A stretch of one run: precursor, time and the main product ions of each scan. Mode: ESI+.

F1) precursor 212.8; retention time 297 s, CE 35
166.8: I = 100 | 171.9: I = 10

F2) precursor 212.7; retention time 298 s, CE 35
166.8: I = 100 | 172.0: I = 10

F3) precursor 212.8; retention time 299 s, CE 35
166.8: I = 100 | 171.9: I = 12

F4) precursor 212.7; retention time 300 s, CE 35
166.8: I = 100 | 172.0: I = 10

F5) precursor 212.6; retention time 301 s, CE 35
166.9: I = 100 | 172.1: I = 9

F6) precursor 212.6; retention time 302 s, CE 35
166.9: I = 100 | 172.0: I = 12

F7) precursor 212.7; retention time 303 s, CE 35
166.8: I = 100 | 171.3: I = 5 | 172.0: I = 9

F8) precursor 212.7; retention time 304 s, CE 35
166.9: I = 100 | 171.3: I = 4 | 172.0: I = 10

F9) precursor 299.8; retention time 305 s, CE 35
258.9: I = 100 | 259.9: I = 8 | 276.6: I = 7

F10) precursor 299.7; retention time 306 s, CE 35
258.9: I = 100 | 260.0: I = 7 | 276.6: I = 9

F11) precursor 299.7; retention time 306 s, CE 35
258.8: I = 100 | 259.9: I = 7 | 276.6: I = 8

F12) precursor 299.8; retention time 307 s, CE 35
258.9: I = 100 | 259.9: I = 9 | 276.5: I = 10

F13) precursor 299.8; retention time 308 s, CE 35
258.9: I = 100 | 259.9: I = 7 | 276.6: I = 8

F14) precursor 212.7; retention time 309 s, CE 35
166.8: I = 100 | 171.3: I = 5 | 172.0: I = 10

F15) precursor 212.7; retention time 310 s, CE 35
166.9: I = 100 | 171.9: I = 10

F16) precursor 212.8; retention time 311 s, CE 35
166.8: I = 100 | 171.8: I = 14

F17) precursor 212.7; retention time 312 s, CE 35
166.8: I = 100 | 171.9: I = 10

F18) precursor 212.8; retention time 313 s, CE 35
166.8: I = 100 | 172.0: I = 9

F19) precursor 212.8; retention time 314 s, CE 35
166.8: I = 100 | 171.7: I = 15

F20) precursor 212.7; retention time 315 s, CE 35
166.8: I = 100 | 171.9: I = 9

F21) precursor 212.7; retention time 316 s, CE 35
166.8: I = 100 | 172.0: I = 10

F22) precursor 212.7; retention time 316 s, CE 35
166.8: I = 100 | 172.0: I = 10

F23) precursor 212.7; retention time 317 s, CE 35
166.8: I = 100 | 172.0: I = 11

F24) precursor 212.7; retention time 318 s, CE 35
166.9: I = 100 | 171.9: I = 11

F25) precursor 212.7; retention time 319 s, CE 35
166.8: I = 100 | 172.0: I = 11

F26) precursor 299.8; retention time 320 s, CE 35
258.8: I = 100 | 259.9: I = 9 | 276.6: I = 8

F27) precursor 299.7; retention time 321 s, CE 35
258.9: I = 100 | 259.9: I = 10 | 276.6: I = 9

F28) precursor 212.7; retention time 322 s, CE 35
166.8: I = 100 | 171.9: I = 10

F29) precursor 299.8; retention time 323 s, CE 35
258.9: I = 100 | 260.0: I = 9 | 276.7: I = 8

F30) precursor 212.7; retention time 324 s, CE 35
166.8: I = 100 | 171.9: I = 13

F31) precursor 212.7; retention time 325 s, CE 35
166.9: I = 100 | 172.0: I = 11

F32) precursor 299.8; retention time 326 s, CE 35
258.9: I = 100 | 259.9: I = 8 | 276.6: I = 9

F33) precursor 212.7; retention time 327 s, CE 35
166.8: I = 100 | 171.3: I = 5 | 172.0: I = 10

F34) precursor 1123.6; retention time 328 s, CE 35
994.6: I = 7 | 995.5: I = 4 | 1065.6: I = 100 | 1066.6: I = 65 | 1067.6: I = 19 | 1105.6: I = 24 | 1106.6: I = 16 | 1107.7: I = 5

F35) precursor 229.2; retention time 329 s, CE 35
129.0: I = 38 | 147.1: I = 59 | 159.1: I = 20 | 160.1: I = 59 | 161.0: I = 15 | 182.9: I = 23 | 189.0: I = 28 | 193.1: I = 20 | 211.0: I = 100 | 212.1: I = 18

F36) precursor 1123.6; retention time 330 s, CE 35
994.6: I = 7 | 995.5: I = 4 | 1037.7: I = 5 | 1065.6: I = 100 | 1066.6: I = 64 | 1067.6: I = 22 | 1105.7: I = 27 | 1106.7: I = 16

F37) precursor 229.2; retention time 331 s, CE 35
129.0: I = 27 | 147.1: I = 45 | 159.1: I = 56 | 159.9: I = 76 | 161.1: I = 31 | 183.0: I = 22 | 188.9: I = 24 | 211.1: I = 100 | 212.2: I = 23 | 229.2: I = 24

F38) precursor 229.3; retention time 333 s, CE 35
112.8: I = 70 | 114.9: I = 17 | 129.0: I = 24 | 147.1: I = 48 | 158.9: I = 66 | 159.9: I = 93 | 160.9: I = 31 | 183.0: I = 14 | 211.1: I = 100 | 229.4: I = 26

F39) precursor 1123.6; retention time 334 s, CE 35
994.6: I = 7 | 1037.7: I = 4 | 1065.6: I = 100 | 1066.6: I = 65 | 1067.6: I = 19 | 1095.6: I = 4 | 1105.7: I = 25 | 1106.7: I = 17 | 1107.7: I = 5

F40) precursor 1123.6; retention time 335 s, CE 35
994.6: I = 6 | 1065.6: I = 100 | 1066.6: I = 54 | 1067.7: I = 20 | 1105.7: I = 24 | 1106.7: I = 14 | 1107.7: I = 4

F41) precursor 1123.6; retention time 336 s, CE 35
994.6: I = 8 | 995.6: I = 4 | 1037.6: I = 5 | 1065.6: I = 100 | 1066.6: I = 69 | 1067.7: I = 19 | 1105.6: I = 28 | 1106.7: I = 16 | 1107.8: I = 6

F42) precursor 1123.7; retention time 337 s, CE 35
994.5: I = 7 | 995.6: I = 5 | 1037.7: I = 4 | 1065.6: I = 100 | 1066.6: I = 57 | 1067.6: I = 17 | 1105.7: I = 23 | 1106.6: I = 14 | 1107.7: I = 5

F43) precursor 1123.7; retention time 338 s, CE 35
994.6: I = 8 | 995.7: I = 4 | 1037.6: I = 5 | 1065.6: I = 100 | 1066.6: I = 59 | 1067.7: I = 20 | 1105.7: I = 22 | 1106.6: I = 14 | 1107.7: I = 6

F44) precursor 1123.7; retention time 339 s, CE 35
994.6: I = 8 | 995.6: I = 4 | 1065.6: I = 100 | 1066.6: I = 60 | 1067.7: I = 22 | 1095.5: I = 5 | 1105.6: I = 23 | 1106.7: I = 14 | 1107.8: I = 5

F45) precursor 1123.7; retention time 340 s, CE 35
994.6: I = 8 | 995.7: I = 6 | 1037.7: I = 4 | 1065.6: I = 100 | 1066.6: I = 62 | 1067.6: I = 21 | 1095.7: I = 4 | 1105.7: I = 24 | 1106.7: I = 17 | 1107.7: I = 6

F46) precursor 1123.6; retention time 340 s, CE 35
994.6: I = 7 | 995.6: I = 5 | 1037.7: I = 4 | 1065.6: I = 100 | 1066.6: I = 60 | 1067.6: I = 21 | 1105.7: I = 25 | 1106.7: I = 16 | 1107.8: I = 5

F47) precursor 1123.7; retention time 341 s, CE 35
994.5: I = 9 | 995.5: I = 5 | 1065.6: I = 100 | 1066.6: I = 58 | 1067.7: I = 20 | 1105.6: I = 25 | 1106.7: I = 15 | 1107.8: I = 6

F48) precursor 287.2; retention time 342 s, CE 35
106.9: I = 17 | 112.9: I = 100 | 159.2: I = 19 | 161.0: I = 11 | 209.3: I = 17 | 213.1: I = 43 | 218.4: I = 15 | 219.1: I = 71 | 228.9: I = 16 | 269.2: I = 24

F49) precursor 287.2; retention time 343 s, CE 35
107.0: I = 21 | 112.9: I = 28 | 152.0: I = 25 | 159.1: I = 23 | 211.0: I = 23 | 212.6: I = 17 | 219.1: I = 100 | 229.1: I = 20 | 251.0: I = 24 | 269.3: I = 18

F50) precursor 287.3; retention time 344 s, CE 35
107.0: I = 22 | 209.0: I = 44 | 209.9: I = 26 | 211.0: I = 79 | 212.0: I = 29 | 213.2: I = 40 | 218.9: I = 100 | 225.3: I = 26 | 251.1: I = 33 | 269.1: I = 37

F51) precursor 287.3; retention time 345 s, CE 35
155.1: I = 100 | 187.2: I = 9 | 209.1: I = 16 | 210.8: I = 54 | 212.1: I = 8 | 225.3: I = 11 | 248.1: I = 12 | 251.0: I = 16 | 269.1: I = 40 | 269.8: I = 8

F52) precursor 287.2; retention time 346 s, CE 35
155.1: I = 100 | 211.1: I = 8 | 219.2: I = 8 | 225.2: I = 7 | 269.2: I = 18

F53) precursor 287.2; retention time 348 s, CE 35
155.1: I = 100 | 198.2: I = 8 | 211.1: I = 5 | 226.1: I = 5 | 242.0: I = 8 | 252.1: I = 5 | 269.1: I = 17 | 270.1: I = 10

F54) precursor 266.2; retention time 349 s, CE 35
87.0: I = 6 | 104.1: I = 21 | 122.1: I = 9 | 127.1: I = 7 | 133.0: I = 100 | 134.1: I = 6 | 144.1: I = 6 | 193.1: I = 70 | 209.0: I = 18 | 249.1: I = 30

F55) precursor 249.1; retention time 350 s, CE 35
101.0: I = 6 | 115.0: I = 30 | 117.1: I = 11 | 173.0: I = 100 | 175.0: I = 7 | 230.1: I = 4 | 231.1: I = 7

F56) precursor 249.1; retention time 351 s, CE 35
101.1: I = 6 | 115.0: I = 31 | 117.1: I = 12 | 173.0: I = 100 | 174.0: I = 4 | 175.1: I = 6 | 231.0: I = 5

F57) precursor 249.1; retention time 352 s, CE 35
101.0: I = 6 | 115.0: I = 32 | 117.0: I = 16 | 173.0: I = 100 | 175.1: I = 7 | 231.0: I = 5

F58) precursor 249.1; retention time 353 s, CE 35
101.1: I = 5 | 115.0: I = 30 | 117.1: I = 13 | 173.1: I = 100 | 174.1: I = 5 | 175.0: I = 6 | 231.2: I = 6

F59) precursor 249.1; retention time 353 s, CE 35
101.1: I = 6 | 114.9: I = 32 | 116.9: I = 12 | 173.0: I = 100 | 174.1: I = 5 | 175.0: I = 6 | 231.0: I = 5

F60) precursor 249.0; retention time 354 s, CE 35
101.1: I = 5 | 115.0: I = 34 | 117.1: I = 11 | 150.0: I = 5 | 173.0: I = 100 | 174.3: I = 5 | 175.0: I = 7 | 231.1: I = 9

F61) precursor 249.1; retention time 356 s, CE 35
101.1: I = 6 | 114.9: I = 26 | 117.1: I = 11 | 150.1: I = 7 | 173.0: I = 100 | 174.1: I = 4 | 175.1: I = 5 | 231.2: I = 7

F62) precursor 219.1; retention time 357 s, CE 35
99.0: I = 12 | 173.3: I = 11 | 177.0: I = 22 | 177.9: I = 23 | 189.2: I = 89 | 190.1: I = 11 | 199.1: I = 20 | 201.1: I = 100 | 205.1: I = 15 | 208.6: I = 12

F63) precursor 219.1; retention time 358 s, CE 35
137.1: I = 18 | 143.3: I = 37 | 161.1: I = 36 | 189.2: I = 100 | 198.7: I = 29 | 200.6: I = 63 | 201.2: I = 75 | 202.1: I = 45 | 203.2: I = 24 | 205.2: I = 19

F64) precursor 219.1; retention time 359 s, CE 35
143.0: I = 24 | 145.2: I = 9 | 156.0: I = 9 | 177.9: I = 11 | 189.3: I = 44 | 198.2: I = 10 | 199.3: I = 32 | 200.4: I = 29 | 201.0: I = 100 | 203.2: I = 15

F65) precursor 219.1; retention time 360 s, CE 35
143.2: I = 27 | 157.0: I = 24 | 177.9: I = 18 | 189.3: I = 25 | 190.2: I = 16 | 200.7: I = 55 | 201.3: I = 100 | 202.2: I = 34 | 205.1: I = 17 | 208.9: I = 22

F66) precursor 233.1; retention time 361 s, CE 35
143.0: I = 32 | 144.3: I = 13 | 172.3: I = 24 | 193.7: I = 16 | 195.3: I = 14 | 212.2: I = 52 | 215.1: I = 100 | 216.1: I = 24 | 217.0: I = 25 | 225.2: I = 25

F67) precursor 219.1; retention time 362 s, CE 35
99.0: I = 17 | 130.2: I = 14 | 157.1: I = 10 | 173.0: I = 33 | 174.1: I = 11 | 199.3: I = 89 | 200.0: I = 16 | 201.1: I = 100 | 206.9: I = 26 | 207.9: I = 26

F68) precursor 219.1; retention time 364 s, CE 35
130.1: I = 14 | 139.9: I = 11 | 143.0: I = 13 | 198.1: I = 17 | 199.1: I = 100 | 200.0: I = 16 | 201.1: I = 83 | 202.4: I = 13 | 207.8: I = 10 | 208.8: I = 9

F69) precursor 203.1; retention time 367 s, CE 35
113.1: I = 35 | 114.1: I = 67 | 129.1: I = 19 | 142.9: I = 28 | 156.1: I = 15 | 158.2: I = 100 | 184.2: I = 15 | 185.1: I = 27 | 186.2: I = 58 | 187.2: I = 18

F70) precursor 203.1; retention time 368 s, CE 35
95.9: I = 13 | 113.0: I = 60 | 114.1: I = 64 | 126.1: I = 11 | 130.2: I = 11 | 141.2: I = 24 | 156.0: I = 22 | 158.1: I = 100 | 185.2: I = 36 | 186.1: I = 65

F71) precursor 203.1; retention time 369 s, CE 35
102.0: I = 11 | 113.0: I = 47 | 114.1: I = 39 | 129.1: I = 13 | 141.1: I = 44 | 143.1: I = 20 | 158.1: I = 98 | 168.0: I = 26 | 185.1: I = 100 | 186.1: I = 64

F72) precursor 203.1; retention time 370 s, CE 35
112.9: I = 53 | 114.1: I = 56 | 137.9: I = 9 | 141.0: I = 14 | 143.1: I = 34 | 158.1: I = 100 | 168.2: I = 15 | 183.1: I = 11 | 185.1: I = 87 | 186.2: I = 18

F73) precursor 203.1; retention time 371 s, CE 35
113.0: I = 43 | 114.1: I = 78 | 125.9: I = 20 | 129.1: I = 20 | 138.1: I = 19 | 142.9: I = 33 | 158.1: I = 87 | 168.0: I = 33 | 185.0: I = 100 | 186.1: I = 41

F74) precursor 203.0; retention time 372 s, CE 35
113.0: I = 61 | 114.1: I = 43 | 128.9: I = 12 | 141.0: I = 14 | 143.1: I = 11 | 157.5: I = 37 | 158.2: I = 100 | 168.0: I = 36 | 185.1: I = 88 | 186.1: I = 52

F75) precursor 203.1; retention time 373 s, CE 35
113.1: I = 70 | 114.1: I = 51 | 126.1: I = 12 | 138.1: I = 11 | 143.1: I = 11 | 158.1: I = 100 | 168.1: I = 29 | 185.1: I = 67 | 186.0: I = 26 | 193.4: I = 14

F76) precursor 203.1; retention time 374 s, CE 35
113.0: I = 100 | 114.1: I = 62 | 126.0: I = 17 | 138.2: I = 17 | 143.1: I = 21 | 158.1: I = 83 | 168.1: I = 43 | 182.4: I = 13 | 185.2: I = 31 | 186.1: I = 60

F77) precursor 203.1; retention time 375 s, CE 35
112.9: I = 61 | 114.1: I = 81 | 143.1: I = 46 | 149.9: I = 12 | 155.9: I = 22 | 158.2: I = 70 | 168.0: I = 31 | 185.0: I = 100 | 186.1: I = 35 | 203.0: I = 13

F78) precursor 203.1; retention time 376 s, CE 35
96.1: I = 15 | 97.0: I = 16 | 113.0: I = 100 | 114.1: I = 58 | 143.1: I = 17 | 158.1: I = 73 | 168.1: I = 46 | 184.2: I = 19 | 185.1: I = 81 | 186.3: I = 45

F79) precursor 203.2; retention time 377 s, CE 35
113.1: I = 100 | 114.1: I = 53 | 126.2: I = 17 | 138.2: I = 23 | 143.1: I = 25 | 158.2: I = 74 | 168.1: I = 19 | 185.1: I = 88 | 186.1: I = 30 | 193.3: I = 17

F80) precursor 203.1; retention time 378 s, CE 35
60.0: I = 19 | 113.0: I = 100 | 114.1: I = 64 | 143.1: I = 30 | 158.2: I = 40 | 168.0: I = 60 | 172.5: I = 14 | 184.1: I = 14 | 185.1: I = 60 | 186.1: I = 25

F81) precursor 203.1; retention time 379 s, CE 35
113.1: I = 79 | 114.0: I = 54 | 126.3: I = 37 | 143.0: I = 63 | 158.0: I = 100 | 168.1: I = 48 | 182.9: I = 60 | 184.2: I = 47 | 185.1: I = 91 | 186.2: I = 69

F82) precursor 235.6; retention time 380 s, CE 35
86.0: I = 100 | 87.0: I = 4 | 214.2: I = 7 | 215.2: I = 8

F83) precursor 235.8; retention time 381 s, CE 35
86.0: I = 100 | 87.1: I = 6 | 214.2: I = 5 | 215.2: I = 7

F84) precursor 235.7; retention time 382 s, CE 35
86.0: I = 100 | 87.1: I = 5 | 214.3: I = 5

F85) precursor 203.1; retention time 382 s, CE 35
113.0: I = 36 | 114.1: I = 42 | 138.0: I = 35 | 143.0: I = 33 | 145.0: I = 36 | 158.0: I = 57 | 167.7: I = 37 | 184.3: I = 63 | 185.1: I = 100 | 186.1: I = 87

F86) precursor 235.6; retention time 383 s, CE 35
86.0: I = 100 | 87.1: I = 7 | 214.2: I = 6 | 215.1: I = 7 | 217.2: I = 9

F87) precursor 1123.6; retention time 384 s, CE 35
994.5: I = 10 | 995.6: I = 5 | 1065.6: I = 100 | 1066.6: I = 70 | 1067.7: I = 20 | 1095.7: I = 4 | 1105.6: I = 24 | 1106.6: I = 15 | 1107.7: I = 4

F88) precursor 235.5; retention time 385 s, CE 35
86.0: I = 100 | 87.1: I = 7 | 214.1: I = 6 | 215.0: I = 6 | 217.0: I = 9 | 228.0: I = 5

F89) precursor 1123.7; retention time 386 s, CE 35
994.6: I = 8 | 1065.6: I = 100 | 1066.6: I = 55 | 1067.6: I = 21 | 1105.7: I = 24 | 1106.7: I = 15 | 1107.8: I = 5

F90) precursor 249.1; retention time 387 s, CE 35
101.1: I = 6 | 114.9: I = 31 | 116.9: I = 11 | 173.0: I = 100 | 175.1: I = 4 | 231.1: I = 13

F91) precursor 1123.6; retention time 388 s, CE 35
994.6: I = 7 | 995.6: I = 5 | 1065.6: I = 100 | 1066.6: I = 56 | 1067.7: I = 19 | 1105.6: I = 21 | 1106.7: I = 14 | 1107.7: I = 5

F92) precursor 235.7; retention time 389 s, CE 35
86.0: I = 100 | 87.2: I = 7 | 214.2: I = 5 | 217.1: I = 8 | 227.2: I = 6 | 228.2: I = 5

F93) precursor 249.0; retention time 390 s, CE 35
101.1: I = 5 | 115.1: I = 33 | 117.0: I = 10 | 173.0: I = 100 | 175.1: I = 7 | 231.1: I = 7

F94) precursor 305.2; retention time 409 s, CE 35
125.0: I = 7 | 143.1: I = 100 | 144.1: I = 6

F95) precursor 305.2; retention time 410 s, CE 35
125.1: I = 7 | 143.1: I = 100 | 144.1: I = 6

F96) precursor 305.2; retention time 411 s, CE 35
125.0: I = 8 | 143.1: I = 100 | 144.2: I = 6

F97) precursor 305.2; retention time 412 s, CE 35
125.1: I = 7 | 143.1: I = 100 | 144.2: I = 7

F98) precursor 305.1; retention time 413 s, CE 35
125.1: I = 8 | 143.1: I = 100 | 144.2: I = 7

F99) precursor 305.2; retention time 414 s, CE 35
125.1: I = 7 | 143.0: I = 100 | 144.1: I = 5

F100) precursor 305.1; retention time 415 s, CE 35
125.1: I = 9 | 143.0: I = 100 | 144.1: I = 7

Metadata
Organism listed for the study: Lotus japonicus
Instrument: LTQ-FT (Thermo Fisher Scientific)
Sample: tissue: stem; organism: Lotus japonicus; ecotype: MG-20
Study: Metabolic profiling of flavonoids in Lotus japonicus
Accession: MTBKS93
